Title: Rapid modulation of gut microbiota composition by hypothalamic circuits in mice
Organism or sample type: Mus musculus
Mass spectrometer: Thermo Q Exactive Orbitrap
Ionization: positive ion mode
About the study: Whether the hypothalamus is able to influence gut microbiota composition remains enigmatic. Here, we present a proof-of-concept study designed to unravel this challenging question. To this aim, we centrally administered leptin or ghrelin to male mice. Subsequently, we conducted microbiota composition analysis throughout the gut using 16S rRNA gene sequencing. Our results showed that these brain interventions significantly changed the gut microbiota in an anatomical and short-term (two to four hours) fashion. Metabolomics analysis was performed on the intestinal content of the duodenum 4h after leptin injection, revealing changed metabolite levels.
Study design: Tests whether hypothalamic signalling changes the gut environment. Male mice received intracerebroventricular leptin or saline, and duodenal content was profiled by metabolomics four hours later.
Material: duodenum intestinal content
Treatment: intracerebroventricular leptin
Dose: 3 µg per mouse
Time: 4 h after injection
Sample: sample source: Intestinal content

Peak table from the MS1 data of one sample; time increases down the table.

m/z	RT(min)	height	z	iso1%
389.239	8.71	6.7e5	-	-
320.163	8.71	5.9e5	-	-
67.042	8.71	5.2e5	-	-
759.634	8.71	4.6e5	1	65
114.091	8.71	3.9e5	-	-
407.228	8.71	3.6e5	-	-
500.307	8.71	2.4e5	-	-
132.110	8.77	1.8e6	-	-
701.559	8.77	1.7e6	1	35
731.606	8.77	1.2e6	-	-
403.254	8.77	1.0e6	1	21
345.213	8.77	7.7e5	-	-
281.149	8.77	5.1e5	-	-
83.081	8.77	2.8e5	-	-
150.077	8.77	1.4e5	-	-
83.053	8.77	6.6e4	-	-
78.285	8.82	1.1e6	-	-
383.228	8.82	1.1e6	1	17
173.128	8.82	9.2e5	-	-
359.228	8.82	8.2e5	-	-
403.200	8.82	4.8e5	-	-
132.137	8.82	3.0e5	-	-
184.064	8.82	2.4e5	-	-
147.115	8.82	2.2e5	-	-
444.281	8.82	2.1e5	-	-
350.174	8.82	2.0e5	-	-
155.118	8.82	1.3e5	-	-
69.045	8.82	9.3e4	-	-
144.081	8.87	1.3e6	-	-
83.063	8.87	8.2e5	-	-
74.096	8.87	8.0e5	-	-
60.081	8.87	6.8e5	-	-
130.109	8.87	5.8e5	-	-
359.103	8.87	5.7e5	-	-
184.072	8.87	4.3e5	-	-
246.133	8.87	3.3e5	-	-
391.200	8.87	2.6e5	-	-
74.023	8.87	2.0e5	-	-
474.292	8.87	1.8e5	-	-
160.096	8.87	1.4e5	-	-
